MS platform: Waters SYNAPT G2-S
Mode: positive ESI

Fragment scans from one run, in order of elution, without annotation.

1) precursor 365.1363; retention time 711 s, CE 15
104.858 (55), 132.013 (47), 175.988 (39), 200.115 (49), 226.136 (43), 231.066 (37), 240.001 (65), 329.278 (41), 349.660 (47), 365.138 (100)

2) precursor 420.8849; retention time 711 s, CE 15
189.139 (69), 217.075 (74), 232.040 (74), 246.249 (100), 261.192 (69), 281.690 (57), 283.307 (69), 309.781 (54), 316.247 (77), 355.153 (63)

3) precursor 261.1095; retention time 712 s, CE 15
105.953 (32), 115.843 (98), 119.069 (84), 133.084 (58), 135.093 (100), 182.086 (52), 245.213 (73)

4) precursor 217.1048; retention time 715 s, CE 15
112.919 (100), 116.057 (58), 141.898 (98), 145.072 (73), 151.848 (53), 160.077 (65), 178.208 (48), 207.201 (48), 208.067 (61), 217.101 (62)

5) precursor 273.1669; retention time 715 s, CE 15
134.062 (8), 173.072 (8), 213.030 (11), 233.172 (8), 241.288 (6), 247.783 (14), 273.166 (100)

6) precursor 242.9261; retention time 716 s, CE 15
106.068 (100), 138.033 (38), 146.110 (39), 159.077 (43), 170.093 (33), 185.110 (65), 187.127 (39), 188.110 (37), 188.141 (45), 200.118 (37)

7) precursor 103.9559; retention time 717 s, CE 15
101.024 (100)

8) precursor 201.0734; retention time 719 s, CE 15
108.056 (100), 121.076 (49), 146.071 (56), 146.098 (86), 159.096 (56), 172.072 (47)

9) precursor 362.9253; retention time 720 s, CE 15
111.039 (43), 184.889 (46), 192.036 (100), 219.092 (57), 235.133 (57), 236.255 (54), 317.022 (43)

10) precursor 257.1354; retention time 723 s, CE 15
103.097 (57), 143.120 (74), 144.081 (45), 145.098 (74), 155.060 (67), 161.123 (100), 187.101 (38), 198.107 (48), 200.117 (55), 211.097 (100)

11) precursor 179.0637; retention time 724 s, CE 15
106.067 (36), 107.065 (34), 123.014 (87), 135.014 (47), 136.022 (100), 137.109 (47), 138.090 (36), 138.103 (36), 142.060 (34), 164.042 (66)

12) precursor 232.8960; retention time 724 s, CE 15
108.081 (58), 131.063 (74), 132.103 (51), 149.092 (58), 151.957 (77), 157.077 (100), 158.098 (57), 158.102 (63), 190.060 (49), 217.157 (95)

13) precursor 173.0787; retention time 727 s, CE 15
122.086 (100), 145.090 (74), 146.070 (44), 156.083 (35)

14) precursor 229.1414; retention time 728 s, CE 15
105.044 (57), 131.062 (44), 132.083 (50), 149.087 (56), 160.097 (44), 170.067 (82), 201.106 (44), 229.144 (100)

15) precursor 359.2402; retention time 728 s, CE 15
175.064 (4), 183.090 (4), 202.260 (7), 236.105 (5), 252.152 (10), 269.282 (7), 279.148 (5), 308.959 (11), 353.231 (5), 359.241 (100)

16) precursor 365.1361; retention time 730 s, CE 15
106.922 (41), 119.033 (46), 147.058 (52), 177.884 (45), 182.821 (100), 201.245 (44), 255.280 (96), 282.212 (51), 290.362 (43), 315.174 (81)

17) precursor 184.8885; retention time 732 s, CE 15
104.049 (24), 127.047 (63), 156.080 (100), 170.075 (34), 172.085 (73)

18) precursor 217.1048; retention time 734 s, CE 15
109.035 (47), 130.937 (38), 137.095 (36), 137.108 (100), 144.164 (41), 157.867 (33), 162.060 (51), 173.017 (36), 208.759 (50), 214.030 (41)

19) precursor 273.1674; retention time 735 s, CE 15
103.933 (30), 142.050 (33), 147.079 (28), 189.047 (40), 195.061 (28), 203.128 (34), 227.137 (28), 230.017 (49), 248.963 (33), 273.170 (100)

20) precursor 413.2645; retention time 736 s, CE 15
120.070 (61), 124.135 (100), 187.004 (50), 199.865 (81), 218.045 (74), 227.972 (57), 271.978 (52), 284.109 (50), 310.906 (57), 336.152 (55)

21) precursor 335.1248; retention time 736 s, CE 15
197.097 (79), 220.971 (100), 229.024 (63), 233.162 (42), 249.219 (50), 277.173 (61)

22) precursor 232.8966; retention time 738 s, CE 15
103.080 (94), 120.085 (67), 122.071 (38), 125.863 (81), 132.104 (52), 135.078 (56), 188.812 (68), 188.851 (48), 193.237 (48), 204.847 (100)

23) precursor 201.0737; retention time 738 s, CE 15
139.051 (33), 150.049 (39), 151.875 (48), 154.994 (52), 159.054 (46), 163.086 (52), 166.003 (100), 185.121 (57), 189.109 (74)

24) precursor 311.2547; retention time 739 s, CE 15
149.106 (36), 158.094 (38), 162.089 (28), 175.036 (38), 187.942 (34), 196.101 (100), 197.078 (38), 233.132 (39), 243.099 (43), 255.159 (46)

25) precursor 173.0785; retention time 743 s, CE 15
121.078 (79), 121.086 (74), 130.067 (70), 131.062 (72), 137.151 (68), 144.105 (74), 146.979 (96), 149.968 (77), 157.095 (100), 163.854 (74)

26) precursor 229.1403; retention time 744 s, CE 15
105.047 (44), 108.064 (60), 148.090 (44), 158.095 (51), 186.117 (100), 187.034 (58), 191.141 (49), 200.994 (49), 215.123 (58), 216.129 (56)

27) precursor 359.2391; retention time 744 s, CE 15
102.027 (4), 128.953 (11), 135.092 (5), 184.884 (6), 224.025 (11), 232.919 (8), 270.198 (5), 300.185 (6), 314.841 (5), 359.240 (100)

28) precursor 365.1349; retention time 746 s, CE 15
101.980 (85), 150.832 (91), 194.978 (76), 202.007 (69), 217.175 (96), 261.123 (84), 262.092 (100), 270.182 (73), 321.844 (67), 331.761 (73)

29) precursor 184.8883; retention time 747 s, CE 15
103.973 (57), 130.021 (54), 133.075 (63), 142.065 (100), 153.046 (66), 161.108 (80), 165.893 (40)

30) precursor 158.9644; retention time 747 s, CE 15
103.027 (53), 117.054 (38), 119.061 (97), 132.079 (51), 134.091 (54), 143.071 (41), 145.081 (100), 148.074 (62), 155.073 (38), 157.086 (73)

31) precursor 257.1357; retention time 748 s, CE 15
108.044 (32), 115.057 (100), 145.063 (42), 162.095 (27), 173.147 (47), 184.115 (33), 202.078 (40), 202.121 (33), 215.118 (38), 220.086 (53)

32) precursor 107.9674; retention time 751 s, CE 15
108.079 (100)

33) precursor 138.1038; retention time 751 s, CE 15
121.083 (64), 138.101 (100)

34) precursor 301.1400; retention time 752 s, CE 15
132.986 (43), 169.093 (80), 185.892 (86), 188.145 (83), 192.134 (40), 196.099 (43), 202.124 (100), 216.103 (46), 230.190 (63)

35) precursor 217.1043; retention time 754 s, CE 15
130.099 (100), 133.051 (45), 145.088 (45), 145.984 (45), 146.996 (54), 158.096 (48), 164.835 (54), 173.952 (71), 205.236 (57), 217.106 (59)

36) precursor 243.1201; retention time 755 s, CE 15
157.089 (35), 158.098 (46), 159.907 (73), 165.070 (37), 174.077 (42), 185.110 (37), 201.046 (44), 206.196 (79), 213.129 (44), 231.281 (100)

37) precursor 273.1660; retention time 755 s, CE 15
217.101 (55), 220.112 (100), 234.755 (67)

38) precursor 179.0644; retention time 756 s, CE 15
121.091 (21), 133.088 (25), 134.097 (24), 136.019 (100), 136.025 (89), 138.038 (22), 139.050 (19), 162.091 (26), 164.037 (26), 179.067 (23)

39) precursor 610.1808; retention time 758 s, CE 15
149.048 (19), 221.085 (26), 266.998 (84), 268.001 (40), 281.049 (41), 282.049 (41), 355.069 (100), 356.063 (20), 357.070 (38), 400.986 (28)

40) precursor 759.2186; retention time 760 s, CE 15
200.858 (54), 222.080 (66), 233.074 (55), 281.045 (100), 282.050 (71), 284.048 (100), 301.054 (62), 505.099 (62), 713.400 (64), 759.215 (75)

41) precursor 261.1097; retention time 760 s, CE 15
132.067 (68), 134.071 (85), 146.099 (76), 147.091 (79), 177.156 (76), 178.122 (71), 222.101 (82), 233.167 (71), 243.109 (71), 246.093 (100)

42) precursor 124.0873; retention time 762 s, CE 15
105.084 (35), 105.973 (60), 106.985 (29), 108.076 (40), 116.857 (46), 124.087 (92), 124.090 (100)

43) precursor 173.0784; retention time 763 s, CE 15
109.076 (46), 117.044 (46), 120.081 (41), 130.066 (100), 132.083 (39), 147.091 (63), 159.808 (71), 159.933 (37)

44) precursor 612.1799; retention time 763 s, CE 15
147.063 (26), 221.087 (17), 266.996 (38), 268.001 (34), 281.049 (29), 283.047 (22), 355.069 (48), 356.071 (100), 357.065 (43), 402.989 (28)

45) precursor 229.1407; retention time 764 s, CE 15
101.077 (60), 124.075 (72), 144.082 (52), 145.082 (38), 145.090 (82), 155.119 (86), 157.089 (100), 159.102 (64), 174.077 (38), 190.125 (32)

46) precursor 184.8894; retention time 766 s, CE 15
102.891 (89), 117.858 (89), 123.990 (67), 137.910 (74), 138.117 (65), 147.080 (60), 160.113 (100), 162.138 (66), 170.136 (83), 181.064 (63)

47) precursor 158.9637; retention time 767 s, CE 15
120.043 (93), 122.102 (88), 146.095 (80), 157.085 (100)

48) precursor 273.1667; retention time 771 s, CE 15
158.907 (20), 162.102 (19), 163.152 (28), 180.082 (28), 191.117 (17), 217.142 (16), 224.141 (22), 231.089 (27), 245.087 (19), 273.169 (100)

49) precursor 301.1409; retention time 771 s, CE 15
109.971 (26), 119.072 (35), 204.172 (100), 255.156 (26), 268.998 (40)

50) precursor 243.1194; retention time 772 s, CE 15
106.064 (46), 114.093 (44), 119.074 (98), 147.106 (100), 161.087 (53), 171.064 (60), 201.105 (38), 202.124 (51), 227.136 (63), 228.797 (67)

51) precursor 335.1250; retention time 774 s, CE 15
119.991 (68), 137.050 (63), 140.070 (89), 184.146 (66), 185.118 (60), 241.275 (100), 286.709 (82), 300.153 (65), 307.198 (68), 330.843 (60)

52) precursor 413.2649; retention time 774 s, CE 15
161.133 (58), 177.199 (96), 194.795 (85), 243.921 (62), 265.838 (45), 301.145 (74), 311.015 (60), 336.985 (51), 371.174 (100), 376.657 (83)

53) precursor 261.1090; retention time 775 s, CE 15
125.072 (70), 134.071 (45), 148.110 (39), 150.056 (36), 159.108 (100), 160.016 (50), 173.116 (59), 179.119 (36), 216.151 (36), 249.111 (46)

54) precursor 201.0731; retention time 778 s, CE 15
108.067 (39), 120.048 (65), 144.081 (29), 145.086 (28), 154.066 (100)

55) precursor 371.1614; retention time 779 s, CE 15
120.084 (44), 185.071 (96), 210.106 (71), 247.105 (76), 269.999 (47), 272.200 (62), 314.186 (76), 334.100 (87), 342.014 (62), 371.164 (100)

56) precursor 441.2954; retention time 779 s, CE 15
121.027 (100), 170.801 (49), 184.889 (41), 249.160 (41), 258.910 (38), 359.151 (69), 369.932 (82), 373.062 (36), 441.295 (41)

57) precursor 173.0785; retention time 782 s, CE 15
100.901 (100), 136.078 (39), 140.051 (30), 141.059 (38), 145.087 (46), 149.108 (48), 156.079 (35), 157.087 (68), 160.090 (37), 171.104 (44)

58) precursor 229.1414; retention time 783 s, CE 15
117.058 (32), 144.090 (41), 158.098 (31), 167.072 (41), 173.084 (44), 174.127 (69), 189.113 (34), 190.130 (35), 203.079 (31), 229.145 (100)

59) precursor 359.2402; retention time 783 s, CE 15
119.087 (4), 178.884 (3), 247.790 (6), 270.135 (3), 286.252 (4), 313.195 (4), 314.202 (4), 320.170 (5), 359.239 (100)

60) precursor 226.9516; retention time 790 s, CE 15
107.061 (100), 143.059 (68), 148.087 (90), 168.082 (86), 172.085 (54), 185.084 (52), 189.122 (86), 197.091 (52), 204.764 (78), 213.113 (100)

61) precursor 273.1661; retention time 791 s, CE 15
115.054 (11), 117.072 (18), 145.086 (16), 148.115 (17), 150.105 (17), 160.087 (16), 171.120 (23), 176.124 (14), 269.011 (20), 273.167 (100)

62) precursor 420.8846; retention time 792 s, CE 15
158.029 (79), 160.035 (44), 216.924 (100), 218.836 (46), 237.006 (44), 331.129 (60), 339.155 (65), 358.346 (90), 361.226 (54), 373.764 (42)

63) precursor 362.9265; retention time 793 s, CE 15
115.942 (78), 131.833 (98), 138.027 (67), 185.885 (67), 200.762 (67), 208.752 (68), 250.880 (100), 275.107 (92), 275.256 (65), 285.990 (65)

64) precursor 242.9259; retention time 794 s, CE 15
120.072 (37), 122.059 (41), 132.082 (30), 148.088 (100), 157.091 (39), 164.131 (28), 184.086 (61), 202.139 (61), 203.091 (27), 214.150 (25)

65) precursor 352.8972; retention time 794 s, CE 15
119.072 (12), 124.085 (9), 148.088 (31), 149.092 (12), 214.114 (12), 230.141 (100), 230.146 (48), 270.085 (10), 293.155 (10), 314.263 (15)

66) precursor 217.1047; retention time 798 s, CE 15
103.899 (86), 108.115 (59), 142.006 (54), 144.081 (52), 146.073 (55), 162.162 (95), 166.009 (55), 173.973 (100), 191.069 (49), 206.984 (68)

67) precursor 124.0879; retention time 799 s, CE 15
119.567 (38), 124.086 (100)

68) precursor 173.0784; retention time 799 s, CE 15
105.046 (77), 106.065 (82), 107.048 (79), 117.047 (49), 131.072 (42), 132.073 (95), 134.069 (100), 146.070 (79), 159.092 (85), 171.100 (41)

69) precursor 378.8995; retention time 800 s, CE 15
106.951 (54), 107.965 (54), 124.089 (100), 175.955 (62), 189.116 (58), 197.093 (63), 209.074 (46), 238.100 (54), 253.093 (60), 320.170 (47)

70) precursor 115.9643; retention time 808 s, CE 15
115.253 (100)

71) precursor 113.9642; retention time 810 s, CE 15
100.280 (35), 100.636 (33), 100.837 (27), 102.301 (31), 107.839 (84), 107.966 (100)

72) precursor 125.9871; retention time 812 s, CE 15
103.096 (100)

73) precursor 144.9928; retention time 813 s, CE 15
103.955 (43), 105.953 (43), 108.873 (34), 123.964 (41), 125.840 (54), 127.039 (100), 133.093 (41), 141.961 (41)

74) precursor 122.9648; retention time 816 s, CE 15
122.095 (100)

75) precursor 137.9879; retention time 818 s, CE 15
103.568 (100), 106.438 (41), 109.684 (42), 112.394 (46), 120.490 (64), 120.706 (67), 123.677 (44), 126.602 (82), 133.877 (44), 135.850 (44)

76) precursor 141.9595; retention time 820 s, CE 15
100.960 (13), 135.996 (100)

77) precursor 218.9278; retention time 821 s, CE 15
130.982 (16), 133.079 (14), 133.912 (17), 138.957 (12), 149.907 (28), 156.973 (18), 162.837 (17), 168.923 (17), 191.002 (13), 200.966 (100)

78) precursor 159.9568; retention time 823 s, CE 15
117.932 (90), 128.277 (100), 133.344 (52)

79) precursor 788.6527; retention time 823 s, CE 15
199.132 (100), 291.774 (12), 334.214 (14), 367.395 (12), 523.955 (15), 547.279 (16), 584.297 (12), 691.894 (25), 693.029 (12), 717.117 (28)

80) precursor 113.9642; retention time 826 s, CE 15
100.546 (49), 108.067 (31), 109.245 (31), 110.730 (51), 112.105 (100)

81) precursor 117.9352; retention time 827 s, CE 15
118.066 (100)

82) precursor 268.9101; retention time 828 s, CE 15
130.050 (59), 130.909 (62), 132.900 (85), 132.905 (79), 140.875 (82), 151.920 (59), 167.912 (82), 186.921 (100), 189.947 (72), 204.836 (59)

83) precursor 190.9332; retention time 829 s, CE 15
105.960 (36), 110.029 (45), 110.095 (100), 117.898 (69), 123.938 (37), 133.904 (43), 135.042 (49), 152.811 (78), 165.099 (65), 168.058 (45)

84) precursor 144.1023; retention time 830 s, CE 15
104.010 (90), 104.441 (100)

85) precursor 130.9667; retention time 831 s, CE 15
127.652 (100)

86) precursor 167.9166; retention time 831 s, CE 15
112.956 (100), 128.973 (85), 130.968 (27), 132.902 (31)

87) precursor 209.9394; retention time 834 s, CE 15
105.033 (20), 132.900 (33), 132.905 (100), 134.896 (28), 134.903 (22), 140.968 (16), 149.906 (59), 167.919 (24), 168.917 (27), 168.924 (22)

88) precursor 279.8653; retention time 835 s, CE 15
107.072 (50), 133.902 (24), 135.174 (24), 176.897 (29), 176.960 (30), 198.930 (35), 198.942 (25), 201.045 (100), 213.889 (26), 275.757 (42)

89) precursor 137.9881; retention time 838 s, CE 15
129.037 (100), 132.310 (74)

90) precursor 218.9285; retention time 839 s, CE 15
120.925 (64), 130.923 (52), 131.087 (85), 136.931 (91), 137.005 (84), 149.911 (45), 154.943 (100), 162.885 (48), 182.916 (79), 189.131 (52)

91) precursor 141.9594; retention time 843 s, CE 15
104.007 (100)

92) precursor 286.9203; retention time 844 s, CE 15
139.886 (17), 166.934 (19), 187.932 (27), 192.870 (18), 197.918 (17), 197.951 (17), 209.874 (100), 210.875 (29), 212.873 (24), 218.111 (21)

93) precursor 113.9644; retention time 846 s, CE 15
102.499 (100), 104.237 (60), 107.359 (80), 112.372 (92)

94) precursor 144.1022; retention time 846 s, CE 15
102.537 (32), 117.309 (18), 122.609 (100), 128.049 (43), 144.099 (65), 144.105 (18)

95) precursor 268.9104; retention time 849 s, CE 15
131.172 (43), 132.907 (46), 166.932 (100), 167.921 (40), 173.904 (78), 178.872 (39), 192.909 (47), 233.855 (40), 239.977 (44), 242.296 (49)

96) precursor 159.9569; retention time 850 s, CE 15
103.012 (47), 103.336 (50), 121.963 (66), 136.788 (100), 140.375 (77), 145.077 (64)

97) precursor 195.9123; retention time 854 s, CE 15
117.934 (56), 130.016 (31), 137.902 (34), 138.965 (79), 146.905 (100), 147.056 (33), 152.077 (54), 152.952 (49), 171.049 (80), 175.143 (67)

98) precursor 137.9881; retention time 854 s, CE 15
122.969 (67), 125.362 (100), 132.195 (42)

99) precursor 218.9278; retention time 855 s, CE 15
118.920 (67), 133.913 (28), 136.928 (100), 140.911 (37), 150.957 (62), 155.994 (41), 165.919 (49), 176.993 (41), 204.058 (58), 206.784 (28)

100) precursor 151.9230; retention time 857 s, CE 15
102.103 (63), 106.105 (47), 110.061 (60), 112.979 (93), 125.116 (90), 138.852 (100)
